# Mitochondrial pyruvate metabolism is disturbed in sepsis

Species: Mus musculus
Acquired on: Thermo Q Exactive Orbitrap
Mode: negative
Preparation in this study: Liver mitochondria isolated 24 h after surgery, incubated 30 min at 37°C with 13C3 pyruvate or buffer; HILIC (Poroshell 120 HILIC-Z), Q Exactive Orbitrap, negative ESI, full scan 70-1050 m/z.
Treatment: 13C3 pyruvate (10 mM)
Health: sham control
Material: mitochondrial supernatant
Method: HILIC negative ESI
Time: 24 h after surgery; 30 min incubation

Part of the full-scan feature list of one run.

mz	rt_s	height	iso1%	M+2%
115.921	1592	3.8e7	-	-
342.226	1592	4.0e7	19	-
282.206	1592	2.3e7	17	-
210.149	1592	2.2e7	13	-
141.017	1595	8.1e7	4	1
115.921	1595	4.1e7	-	-
130.944	1595	2.2e7	-	-
87.045	1595	2.2e7	-	-
100.934	1595	1.3e7	-	-
223.019	1595	1.1e7	7	-
115.921	1596	3.8e7	-	-
353.242	1597	1.6e7	21	2
348.263	1598	2.9e7	-	-
141.017	1599	6.5e7	-	-
280.191	1599	4.9e7	17	-
130.944	1602	2.0e7	-	-
115.921	1603	3.6e7	-	-
87.045	1605	2.2e7	-	-
115.921	1606	3.8e7	-	-
212.165	1606	1.3e7	13	-
312.289	1606	1.2e7	21	2
141.017	1609	4.9e7	-	-
341.242	1610	2.0e7	19	-
212.075	1611	3.6e7	-	-
281.222	1611	1.3e7	-	-
87.045	1611	2.2e7	-	-
226.144	1611	2.1e7	-	-
157.123	1613	1.4e7	9	-
100.934	1613	1.3e7	-	-
268.191	1614	1.2e7	-	-
87.045	1616	2.1e7	-	-
367.258	1620	2.0e8	21	2
87.045	1622	2.4e7	-	-
399.321	1626	1.9e7	24	3
326.305	1631	9.1e7	22	-
354.226	1631	1.5e7	20	-
115.921	1634	3.2e7	-	-
230.175	1637	2.5e7	-	-
115.921	1638	2.9e7	-	-
115.921	1639	3.2e7	-	-
115.921	1642	2.9e7	-	-
212.075	1643	3.9e7	-	-
115.921	1653	3.1e7	-	-
369.274	1655	2.6e7	22	2
212.075	1657	4.1e7	-	-
87.045	1658	2.2e7	-	-
282.206	1661	5.4e7	17	-
326.305	1661	5.0e7	21	-
115.921	1661	3.0e7	-	-
212.075	1671	4.3e7	-	-
115.921	1677	3.1e7	-	-
141.017	1677	2.0e7	-	-
212.075	1678	4.3e7	-	-
399.321	1681	3.5e7	23	-
212.075	1682	4.6e7	-	-
115.921	1687	2.8e7	-	-
115.921	1689	2.8e7	-	-
248.165	1689	1.2e7	-	-
282.206	1691	5.0e7	-	-
212.075	1691	4.3e7	-	-
342.226	1691	1.7e7	-	-
284.222	1692	4.4e7	18	1
344.242	1692	2.9e7	-	-
87.045	1692	2.1e7	-	-
142.124	1692	1.8e7	9	-
141.092	1692	1.2e7	-	-
87.045	1704	2.1e7	-	-
115.921	1704	2.6e7	-	-
351.263	1707	9.9e6	22	-
327.235	1711	1.5e7	8	-
115.921	1712	2.5e7	-	-
266.212	1712	1.3e7	18	-
326.232	1716	7.6e7	-	-
212.075	1718	4.7e7	-	-
265.147	1719	1.3e8	13	4
115.921	1719	2.6e7	-	-
87.045	1725	2.2e7	-	-
297.151	1733	1.1e7	16	5
309.173	1745	5.1e7	15	1
212.075	1748	5.1e7	-	-
353.198	1757	3.2e7	17	5
212.075	1759	5.3e7	-	-
311.167	1760	2.2e7	18	4
115.921	1764	2.4e7	-	-
397.225	1764	1.9e7	19	4
212.075	1776	5.6e7	-	-
87.045	1776	2.0e7	-	-
293.178	1776	1.6e7	15	5
212.075	1780	5.5e7	-	-
115.921	1786	2.0e7	-	-
325.182	1786	1.5e7	18	5
413.301	1788	1.4e7	23	-
344.242	1791	3.2e7	20	-
212.075	1795	5.9e7	-	-
87.045	1796	1.9e7	-	-
284.222	1805	1.0e7	18	-
212.075	1807	5.8e7	-	-
354.263	1811	1.5e7	21	-
400.305	1812	3.1e7	24	3
212.075	1814	5.9e7	-	-
391.287	1817	1.4e7	-	-
415.316	1826	1.6e7	24	4
158.119	1826	1.0e7	-	-
212.075	1830	6.1e7	-	-
254.370	1833	5.4e7	15	-
253.364	1834	1.2e7	3	-
87.045	1834	1.8e7	-	-
212.075	1838	6.5e7	-	-
87.045	1842	1.8e7	-	-
427.389	1845	1.8e7	26	4
212.075	1849	6.2e7	-	-
87.045	1853	1.6e7	-	-
87.045	1859	1.8e7	-	-
427.389	1870	2.6e7	27	4
212.075	1870	6.7e7	-	-
87.045	1871	1.7e7	-	-
87.045	1877	1.7e7	-	-
87.045	1882	1.8e7	-	-
87.045	1884	1.7e7	-	-
115.921	1889	1.5e7	-	-
87.045	1890	1.6e7	-	-
212.075	1897	7.1e7	-	-
438.358	1898	3.4e7	-	-
255.232	1903	1.6e7	-	-
256.235	1906	2.0e7	4	-
212.075	1908	7.3e7	-	-
255.232	1909	2.0e8	-	-
256.235	1911	3.8e7	7	-
87.045	1911	1.8e7	-	-
115.921	1911	1.7e7	-	-
212.075	1913	7.0e7	-	-
255.232	1915	1.9e8	-	-
87.045	1923	1.6e7	-	-
212.075	1931	7.1e7	-	-
391.287	1935	9.9e6	-	-
212.075	1950	7.6e7	-	-
457.400	1951	1.1e7	28	4
87.045	1955	1.6e7	-	-
87.045	1958	1.5e7	-	-
87.045	1959	1.6e7	-	-
212.075	1969	7.4e7	-	-
87.045	1969	1.6e7	-	-
212.075	1982	7.3e7	-	-
87.045	1982	1.6e7	-	-
87.045	1989	1.6e7	-	-
87.045	1992	1.6e7	-	-
212.075	1994	7.6e7	-	-
212.075	1997	7.5e7	-	-
283.263	1997	6.3e7	19	-
115.921	1998	1.0e7	-	-
284.266	2000	1.2e7	9	-
87.045	2000	1.6e7	-	-
283.263	2002	5.6e7	-	-
87.045	2002	1.5e7	-	-
87.045	2005	1.6e7	-	-
284.266	2005	1.1e7	-	-
212.075	2007	7.8e7	-	-
816.573	2014	2.2e7	-	-
87.045	2016	1.5e7	-	-
817.577	2018	1.1e7	21	-
87.045	2026	1.4e7	-	-
87.045	2030	1.6e7	-	-
212.075	2034	7.5e7	-	-
212.075	2041	7.3e7	-	-
87.045	2041	1.6e7	-	-
87.045	2044	1.6e7	-	-
141.017	2053	1.3e7	-	-
212.075	2054	6.7e7	-	-
115.921	2056	1.4e7	-	-
115.921	2058	1.5e7	-	-
141.017	2060	2.4e7	-	-
115.921	2065	1.7e7	-	-
130.944	2065	1.0e7	-	-
87.045	2066	1.4e7	-	-
115.921	2066	2.1e7	-	-
212.075	2068	6.4e7	-	-
141.017	2073	1.1e8	-	-
127.001	2075	1.2e7	3	-
141.017	2078	1.4e8	-	-
115.921	2078	1.7e7	-	-
141.017	2081	1.5e8	-	-
305.021	2081	2.7e7	-	-
387.024	2081	1.4e7	11	2
223.019	2082	2.5e7	-	-
141.017	2083	1.5e8	4	-
127.001	2083	1.1e7	-	-
115.921	2083	1.7e7	-	-
87.045	2083	1.2e7	-	-
141.017	2094	1.1e8	-	-
201.025	2100	2.0e7	6	14
115.921	2101	1.4e7	-	-
115.921	2103	1.7e7	-	-
141.017	2109	4.7e7	-	-
141.017	2110	5.3e7	-	-
217.002	2112	3.5e7	-	-
232.975	2119	1.2e7	2	2
115.921	2124	1.3e7	-	-
115.921	2125	1.2e7	-	-
235.973	2139	3.3e7	-	-
115.921	2139	1.6e7	-	-
236.971	2139	1.1e7	-	-
141.017	2150	2.1e7	-	-
115.921	2151	1.3e7	-	-
141.017	2157	2.1e7	-	-
236.971	2157	1.0e7	-	-
141.017	2162	1.8e7	-	-
235.973	2163	3.8e7	-	-
141.017	2166	1.9e7	-	-
115.921	2167	1.4e7	-	-
141.017	2170	1.6e7	-	-
115.921	2170	1.2e7	-	-
141.017	2173	1.7e7	-	-
141.017	2175	1.8e7	-	-
115.921	2181	1.5e7	-	-
141.017	2193	1.5e7	-	-
141.017	2195	1.5e7	-	-
115.921	2199	1.4e7	-	-
141.017	2200	1.4e7	-	-
141.017	2207	1.6e7	-	-
